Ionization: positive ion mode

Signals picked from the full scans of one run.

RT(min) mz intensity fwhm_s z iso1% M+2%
4.07 609.174 1.5e4 1 - - -
4.07 751.453 1.4e4 2 2 127 -
4.07 514.313 1.3e4 2 3 122 -
4.07 507.148 1.3e4 2 - - -
4.07 608.179 1.3e4 1 - - -
4.07 506.317 9.7e3 2 - - -
4.07 604.573 9.2e3 2 - - -
4.07 515.316 9.1e3 2 - - -
4.07 616.758 9.1e3 1 - - -
4.07 506.153 9.0e3 2 - - -
4.07 763.202 8.3e3 2 - - -
4.07 615.156 8.2e3 2 - - -
4.07 507.803 7.9e3 2 - - -
4.07 610.152 7.7e3 2 - - -
4.07 752.941 6.1e3 2 - - -
4.07 612.191 3.0e4 2 - - -
4.07 608.383 2.7e4 2 - - -
4.07 609.375 2.3e4 2 - - -
4.07 614.760 2.1e4 2 - - -
4.07 762.715 1.9e4 2 - - -
4.07 614.957 1.4e4 2 - - -
4.07 513.487 1.3e4 1 3 94 -
4.07 612.386 1.3e4 2 - - -
4.07 554.246 1.3e4 2 - - -
4.07 766.975 1.1e4 2 - - -
4.07 623.168 8.6e3 2 - - -
4.07 614.356 8.6e3 2 - - -
4.07 754.189 7.8e3 2 2 75 -
4.07 763.948 7.6e3 2 - - -
4.08 770.982 3.3e4 2 2 144 -
4.08 521.822 2.7e4 1 3 49 -
4.08 520.993 2.6e4 2 - - -
4.08 617.188 2.4e4 1 - - -
4.08 772.977 2.3e4 2 - - -
4.08 618.182 2.3e4 2 - - -
4.08 623.365 2.0e4 2 1 42 39
4.08 773.466 1.9e4 2 2 99 -
4.08 521.987 1.8e4 2 - - -
4.08 618.380 1.7e4 1 - - -
4.08 518.153 1.7e4 2 - - -
4.08 634.572 1.6e4 2 - - -
4.08 462.267 1.5e4 2 1 40 -
4.08 623.763 1.4e4 2 - - -
4.08 626.566 1.3e4 2 - - -
4.08 517.985 1.2e4 2 - - -
4.08 625.562 1.1e4 1 - - -
4.08 774.952 1.0e4 1 - - -
4.08 522.817 1.0e4 1 - - -
4.08 518.984 1.0e4 2 - - -
4.08 618.958 9.4e3 2 - - -
4.08 511.652 8.9e3 2 - - -
4.08 623.961 7.5e3 1 - - -
4.08 147.035 5.6e3 81 - - -
4.08 529.161 4.0e4 2 - - -
4.08 528.333 3.5e4 2 - - -
4.08 783.232 3.3e4 2 2 132 -
4.08 781.989 3.2e4 2 2 149 -
4.08 528.164 3.2e4 2 3 83 -
4.08 625.994 3.0e4 1 - - -
4.08 632.368 2.5e4 2 1 56 52
4.08 783.983 2.4e4 2 - - -
4.08 525.495 2.1e4 1 - - -
4.08 527.512 2.1e4 2 - - -
4.08 632.570 1.8e4 2 - - -
4.08 630.990 1.7e4 2 - - -
4.08 635.370 1.7e4 2 - - -
4.08 621.192 1.7e4 2 - - -
4.08 522.650 1.6e4 2 - - -
4.08 520.825 1.6e4 2 3 139 -
4.08 776.200 1.5e4 2 2 55 -
4.08 524.668 1.4e4 2 - - -
4.08 529.492 1.4e4 2 - - -
4.08 525.325 1.4e4 2 3 143 -
4.08 776.453 1.4e4 2 - - -
4.08 787.713 1.2e4 1 - - -
4.08 615.782 1.2e4 1 - - -
4.08 634.172 1.0e4 2 - - -
4.08 785.710 9.8e3 1 - - -
4.08 633.970 9.6e3 2 - - -
4.09 792.993 3.4e4 2 2 141 -
4.09 794.239 3.4e4 2 2 140 -
4.09 634.797 2.8e4 2 - - -
4.09 635.790 2.7e4 1 - - -
4.09 784.723 2.6e4 2 - - -
4.09 534.845 2.6e4 2 3 68 -
4.09 641.174 2.2e4 2 - - -
4.09 537.157 2.2e4 2 2 56 -
4.09 536.010 2.2e4 3 - - -
4.09 532.663 2.1e4 2 3 111 -
4.09 787.202 1.9e4 2 - - -
4.09 795.476 1.9e4 2 2 124 -
4.09 532.014 1.8e4 2 - - -
4.09 639.798 1.8e4 1 - - -
4.09 638.805 1.6e4 2 - - -
4.09 624.580 1.5e4 1 - - -
4.09 643.173 1.4e4 1 - - -
4.09 632.769 1.2e4 1 - - -
4.09 644.175 1.2e4 2 - - -
4.09 633.171 1.1e4 1 - - -
4.09 627.765 9.8e3 1 - - -
